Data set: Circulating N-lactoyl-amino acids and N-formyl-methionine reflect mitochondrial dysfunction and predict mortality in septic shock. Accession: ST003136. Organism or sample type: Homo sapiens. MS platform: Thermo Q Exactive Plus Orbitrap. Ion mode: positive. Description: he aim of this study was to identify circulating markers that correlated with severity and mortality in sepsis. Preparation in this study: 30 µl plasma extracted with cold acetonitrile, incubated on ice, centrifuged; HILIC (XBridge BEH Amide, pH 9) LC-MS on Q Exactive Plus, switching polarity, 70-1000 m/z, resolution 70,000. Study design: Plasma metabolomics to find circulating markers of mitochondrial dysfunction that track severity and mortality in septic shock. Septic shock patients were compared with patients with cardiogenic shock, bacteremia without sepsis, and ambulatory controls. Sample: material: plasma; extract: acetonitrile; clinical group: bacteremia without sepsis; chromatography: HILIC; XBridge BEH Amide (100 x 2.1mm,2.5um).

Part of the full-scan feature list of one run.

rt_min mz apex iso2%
5.09 244.079 7.1e6 -
5.09 186.112 5.3e6 -
5.09 173.092 3.5e6 -
5.09 250.099 3.1e6 -
5.09 116.065 1.9e6 -
5.09 391.101 1.4e6 -
5.09 116.062 1.3e6 -
5.13 209.073 5.7e7 1
5.13 198.088 2.5e6 -
5.14 268.154 1.0e8 1
5.14 141.066 1.4e7 -
5.14 282.120 7.2e6 -
5.14 147.047 6.1e6 -
5.14 157.061 5.2e6 -
5.14 164.074 4.8e6 5
5.14 248.149 4.4e6 -
5.14 188.128 2.5e6 -
5.14 204.134 1.6e6 -
5.14 117.068 1.2e6 -
5.16 198.097 1.0e7 1
5.16 312.111 5.7e6 4
5.16 180.087 5.4e6 87
5.16 204.118 4.7e6 -
5.16 186.107 2.5e6 -
5.16 318.131 2.2e6 -
5.16 85.028 1.8e6 -
5.16 145.050 1.5e6 13
5.16 123.055 1.4e6 -
5.18 247.092 1.2e7 2
5.18 414.053 1.9e6 8
5.22 120.066 4.0e6 -
5.22 286.120 2.7e6 -
5.22 105.074 1.9e6 -
5.22 128.071 1.3e6 -
5.24 230.096 1.0e7 5
5.24 252.078 7.5e6 -
5.24 106.086 3.9e6 -
5.26 169.035 3.3e6 -
5.26 128.071 2.8e6 -
5.26 344.134 2.2e6 -
5.26 127.050 1.9e6 -
5.26 366.116 1.2e6 -
5.26 343.064 1.2e6 -
5.28 280.139 2.0e7 -
5.28 286.159 9.0e6 -
5.28 269.124 5.3e6 -
5.28 302.121 5.0e6 -
5.28 308.141 2.1e6 -
5.28 246.091 2.1e6 -
5.28 457.169 1.8e6 -
5.28 396.108 1.6e6 -
5.28 148.097 1.3e6 -
5.30 134.081 4.4e6 -
5.30 122.081 2.8e6 -
5.30 114.091 1.2e6 -
5.30 233.063 1.2e6 -
5.32 295.129 2.6e6 -
5.32 131.118 2.5e6 -
5.34 577.035 1.5e7 -
5.34 90.055 4.0e6 -
5.34 148.043 3.2e6 -
5.34 277.089 1.6e6 -
5.34 119.073 1.3e6 -
5.36 555.054 1.8e8 14
5.36 593.009 2.7e7 -
5.36 595.005 5.3e6 -
5.36 396.043 3.8e6 -
5.36 245.107 2.2e6 -
5.36 273.108 1.2e6 -
5.38 219.027 6.3e6 -
5.38 143.082 3.2e6 -
5.38 293.063 1.9e6 -
5.38 225.047 1.7e6 -
5.42 156.042 1.5e6 -
5.44 256.982 1.4e6 19
5.46 316.920 2.3e6 19
5.46 218.943 1.7e6 -
5.48 332.894 1.1e8 28
5.48 430.871 2.0e7 34
5.48 528.848 1.6e7 40
5.48 290.884 1.5e7 28
5.48 626.825 1.1e7 47
5.48 372.829 8.9e6 32
5.48 137.944 6.3e6 17
5.48 96.928 5.1e6 -
5.48 470.806 3.7e6 45
5.48 336.890 3.3e6 5
5.48 666.760 3.1e6 49
5.48 724.802 2.8e6 53
5.48 119.925 2.7e6 -
5.48 274.852 2.5e6 29
5.48 334.874 2.1e6 32
5.48 238.913 2.1e6 -
5.48 568.783 1.9e6 46
5.48 764.737 1.7e6 58
5.48 140.936 1.7e6 -
5.48 530.827 1.6e6 44
5.48 330.819 1.6e6 -
5.48 180.871 1.2e6 -
5.50 136.940 2.8e8 15
